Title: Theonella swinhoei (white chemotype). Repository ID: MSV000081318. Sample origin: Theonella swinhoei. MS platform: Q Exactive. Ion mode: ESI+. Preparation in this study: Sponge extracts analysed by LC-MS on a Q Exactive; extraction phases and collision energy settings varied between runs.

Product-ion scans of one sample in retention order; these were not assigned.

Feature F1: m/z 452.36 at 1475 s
M/Z = 95.0860 97.0654 99.0809 101.0966 103.0758 105.0338 108.0860 109.1016 113.0599 115.0756 117.0912 133.0648 133.0859 149.0234 157.1222 171.1385 175.1329 199.1691 227.2003 228.2037 355.2052 432.3701
Relative intensity = 23 16 48 18 34 21 55 16 30 77 153 20 52 17 49 20 55 506 1000 174 31 17

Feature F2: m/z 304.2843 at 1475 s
M/Z = 56.0504 57.0707 58.0660 69.0706 71.0863 74.0607 85.1018 88.0762 101.0602 111.0444 111.1172 113.0600 118.0865 122.0814 129.0548 129.0911 157.0860 158.0893 227.2004 256.2633 257.2668 304.2843
Relative intensity = 192 454 240 225 465 391 196 101 216 860 419 643 120 736 260 290 1000 104 100 646 141 827

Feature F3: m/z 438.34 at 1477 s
M/Z = 97.1017 105.0340 107.0303 113.0601 117.0913 124.9999 133.0860 141.1633 149.0235 169.0266 173.0594 177.1121 185.1898 199.1691 211.1482 227.2004 228.2039 229.2165 239.1437 247.1125 283.1751 357.2599
Relative intensity = 17 19 19 27 26 45 428 27 28 19 48 99 24 71 21 1000 179 18 54 21 23 25

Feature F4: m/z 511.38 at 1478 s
M/Z = 109.1017 113.0600 117.0912 123.1171 133.0859 173.0594 177.1123 199.1694 225.1854 227.2004 228.2038 241.1793 332.2785 344.3162 370.3310 388.3435 414.3578 432.3692 458.3833 470.2981 492.3878 502.4080
Relative intensity = 28 86 21 20 180 27 36 40 34 1000 187 27 19 36 25 38 43 44 55 24 23 42

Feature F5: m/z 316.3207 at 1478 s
M/Z = 57.0707 69.0706 70.0659 71.0863 81.0705 83.0863 85.1018 88.0763 89.0603 95.0860 97.1017 100.0761 102.0916 106.0867 107.0911 109.1014 113.0603 123.1167 257.2474 298.3100 299.0610 316.3206
Relative intensity = 109 23 42 87 16 14 67 174 12 23 14 15 10 406 15 13 11 10 10 45 13 1000

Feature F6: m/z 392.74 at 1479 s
M/Z = 87.0446 89.0602 125.0001 133.0857 149.0233 150.0266 151.0281 167.0338 169.0262 199.1691 227.2003
Relative intensity = 13 27 22 14 1000 110 11 55 14 17 212

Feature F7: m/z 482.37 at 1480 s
M/Z = 103.0757 113.0600 117.0911 124.9999 133.0860 177.1120 184.0733 185.1535 185.1901 199.1693 227.2004 228.2037 229.2056 401.2885 425.1383
Relative intensity = 12 22 18 11 189 45 19 24 11 57 1000 381 42 14 18

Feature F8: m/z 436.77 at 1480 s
M/Z = 95.0859 98.9846 103.0756 105.0338 107.0302 113.0599 119.0857 120.0891 125.0000 129.0430 133.0860 135.0805 136.0838 149.0233 169.0260 173.0591 199.1691 200.1730 227.2003 228.2036 239.1434 357.2607
Relative intensity = 14 29 15 13 19 23 52 37 34 17 37 20 14 40 17 26 132 15 1000 79 19 19

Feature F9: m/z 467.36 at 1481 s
M/Z = 97.1016 103.0759 105.0341 109.1017 113.0601 117.0913 121.1016 125.0000 133.0860 134.0893 135.1170 177.1121 184.0733 184.2055 185.1537 199.1692 210.2216 227.2005 228.2040 228.2315 388.3432 448.3638
Relative intensity = 23 34 40 27 54 23 19 20 259 20 21 40 26 21 33 34 30 1000 191 37 21 45

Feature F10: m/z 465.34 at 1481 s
M/Z = 105.0339 109.1015 113.0600 117.0913 121.0651 133.0860 167.0556 177.1122 184.2061 185.1539 210.2217 227.2005 228.2039 228.2316 359.0286 360.0287 361.0262 362.0257 404.3368 446.3476 447.3495 448.3623
Relative intensity = 39 18 51 28 16 171 25 26 19 22 25 1000 161 33 36 63 71 17 22 42 16 50

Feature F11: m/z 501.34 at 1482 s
M/Z = 105.0339 109.1013 113.0600 117.0914 125.0000 133.0859 169.0260 173.0595 177.1123 199.1693 200.1728 213.0522 227.2007 228.2040 229.2058 230.2097 231.0627 257.0782 275.0880 301.1043 363.1409 501.3395
Relative intensity = 44 25 103 39 1000 328 499 26 85 82 63 100 103 100 85 25 36 58 32 25 24 687

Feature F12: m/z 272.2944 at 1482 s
M/Z = 55.0551 57.0707 58.0660 62.0608 67.0550 69.0707 71.0863 81.0705 83.0861 85.1018 89.0603 90.0555 95.0861 97.1017 103.0758 107.0859 109.1015 135.0806 135.1169 244.2634 270.2791 272.2944
Relative intensity = 120 1000 216 511 128 329 865 251 254 471 131 347 362 164 166 190 223 143 174 137 157 884
